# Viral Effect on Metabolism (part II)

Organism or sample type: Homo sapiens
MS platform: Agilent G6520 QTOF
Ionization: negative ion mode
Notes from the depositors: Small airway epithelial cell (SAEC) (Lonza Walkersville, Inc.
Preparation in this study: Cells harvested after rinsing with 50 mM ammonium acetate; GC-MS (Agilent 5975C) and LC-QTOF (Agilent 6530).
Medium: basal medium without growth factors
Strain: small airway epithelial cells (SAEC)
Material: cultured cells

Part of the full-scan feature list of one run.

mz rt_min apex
385.163 2.16 2.1e3
345.167 2.16 1.4e3
481.202 2.16 1.4e3
390.813 2.16 1.0e3
401.054 2.18 3.4e3
543.154 2.18 2.1e3
386.817 2.18 1.3e3
388.814 2.18 1.3e3
247.061 2.18 1.2e3
744.173 2.18 1.2e3
447.193 2.18 1.1e3
421.047 2.18 1.1e3
227.107 2.20 2.2e3
161.045 2.20 2.1e3
235.179 2.20 2.0e3
765.155 2.20 1.3e3
368.108 2.20 1.1e3
149.053 2.20 1.0e3
212.075 2.21 2.1e3
129.091 2.21 1.7e3
352.856 2.21 1.3e3
356.105 2.21 1.0e3
71.014 2.23 1.8e3
144.045 2.23 1.6e3
529.157 2.25 1.9e3
388.817 2.25 1.4e3
354.852 2.25 1.2e3
987.593 2.25 9.8e2
762.561 2.26 2.7e3
404.105 2.26 2.6e3
85.030 2.26 2.4e3
671.465 2.26 2.3e3
758.567 2.26 1.5e3
618.483 2.26 1.5e3
736.531 2.26 1.3e3
714.524 2.26 1.0e3
873.657 2.26 9.9e2
802.565 2.28 3.3e3
699.513 2.28 2.4e3
832.598 2.28 2.1e3
1027.598 2.28 1.9e3
673.479 2.28 1.8e3
269.247 2.28 1.8e3
756.555 2.28 1.4e3
973.593 2.28 1.3e3
725.513 2.28 1.3e3
826.536 2.28 1.2e3
112.986 2.28 1.2e3
283.029 2.28 1.2e3
1002.590 2.28 1.2e3
716.534 2.28 1.2e3
1030.617 2.28 1.0e3
994.031 2.28 1.0e3
784.578 2.28 1.0e3
698.551 2.30 3.2e3
941.004 2.30 3.0e3
997.014 2.30 3.0e3
767.525 2.30 2.7e3
1034.991 2.30 2.7e3
752.540 2.30 2.1e3
337.234 2.30 1.8e3
216.036 2.30 1.7e3
972.605 2.30 1.7e3
339.199 2.30 1.6e3
181.071 2.30 1.5e3
691.975 2.30 1.2e3
682.588 2.30 1.2e3
856.604 2.30 1.2e3
1010.031 2.30 1.1e3
155.948 2.30 1.1e3
1055.629 2.30 1.1e3
829.581 2.30 1.1e3
1008.031 2.30 1.1e3
383.066 2.30 1.1e3
728.525 2.30 1.1e3
738.516 2.31 1.8e3
774.550 2.31 1.3e3
800.543 2.31 1.2e3
536.519 2.35 3.5e3
71.018 2.35 1.9e3
646.629 2.35 1.7e3
529.172 2.35 1.5e3
388.162 2.35 1.4e3
227.116 2.35 1.1e3
283.273 2.36 3.7e3
177.049 2.36 2.7e3
285.057 2.36 2.0e3
143.041 2.36 1.6e3
239.077 2.36 1.6e3
155.954 2.36 1.4e3
648.643 2.36 1.4e3
211.140 2.36 1.3e3
366.125 2.36 9.7e2
157.130 2.38 3.2e3
143.114 2.38 2.5e3
389.340 2.38 1.8e3
808.634 2.40 2.4e3
823.599 2.40 2.2e3
854.593 2.40 1.7e3
116.078 2.40 1.6e3
